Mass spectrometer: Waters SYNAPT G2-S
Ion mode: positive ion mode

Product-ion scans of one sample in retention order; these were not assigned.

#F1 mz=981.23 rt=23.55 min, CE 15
```
147.06 → 261
207.03 → 207
221.08 → 459
281.04 → 1000
341.00 → 198
341.01 → 434
342.01 → 227
355.06 → 228
429.07 → 316
503.08 → 299
```

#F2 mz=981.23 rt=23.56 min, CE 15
```
73.05 → 192
207.03 → 220
221.08 → 437
281.04 → 1000
283.04 → 275
341.01 → 388
355.05 → 394
429.07 → 215
503.09 → 318
981.23 → 344
```

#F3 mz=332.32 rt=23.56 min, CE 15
```
91.05 → 209
109.39 → 47
138.95 → 92
156.96 → 44
162.98 → 40
193.01 → 48
240.26 → 607
241.26 → 102
280.21 → 51
332.32 → 1000
```

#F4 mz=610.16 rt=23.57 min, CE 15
```
147.06 → 181
221.08 → 502
266.99 → 661
281.04 → 543
355.06 → 1000
356.06 → 320
357.06 → 238
400.97 → 157
402.96 → 127
610.16 → 179
```

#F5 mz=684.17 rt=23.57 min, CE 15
```
207.03 → 235
221.08 → 409
266.99 → 186
281.04 → 174
341.00 → 1000
342.00 → 421
355.06 → 269
429.07 → 363
430.07 → 287
684.17 → 182
```

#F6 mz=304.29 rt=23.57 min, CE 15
```
65.04 → 99
91.05 → 159
91.05 → 266
138.95 → 139
186.93 → 159
212.23 → 943
213.24 → 235
230.24 → 96
239.01 → 171
304.29 → 1000
```

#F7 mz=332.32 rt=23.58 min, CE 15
```
91.05 → 179
122.95 → 33
138.95 → 66
156.96 → 24
162.98 → 22
194.97 → 46
240.26 → 527
241.27 → 37
261.05 → 29
332.32 → 1000
```

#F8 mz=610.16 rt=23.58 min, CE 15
```
147.06 → 334
221.08 → 286
266.99 → 778
267.99 → 136
268.99 → 151
281.04 → 425
326.96 → 153
355.06 → 1000
356.06 → 251
610.15 → 153
```

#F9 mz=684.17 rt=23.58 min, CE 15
```
147.06 → 264
207.03 → 366
221.08 → 229
281.04 → 195
341.00 → 1000
342.00 → 323
355.06 → 286
429.07 → 857
430.07 → 291
684.17 → 188
```

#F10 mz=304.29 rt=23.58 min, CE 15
```
67.96 → 98
91.05 → 207
91.12 → 83
180.96 → 69
184.95 → 98
212.23 → 635
213.24 → 462
235.05 → 49
254.78 → 69
304.29 → 1000
```

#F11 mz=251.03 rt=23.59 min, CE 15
```
58.91 → 667
60.82 → 713
64.38 → 657
73.19 → 667
73.67 → 656
74.81 → 857
95.35 → 752
115.37 → 1000
141.82 → 667
161.11 → 1000
```

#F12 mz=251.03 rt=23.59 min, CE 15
```
115.80 → 395
122.78 → 202
138.95 → 487
145.43 → 183
192.98 → 220
197.00 → 1000
229.20 → 211
236.33 → 542
241.59 → 210
242.90 → 257
```
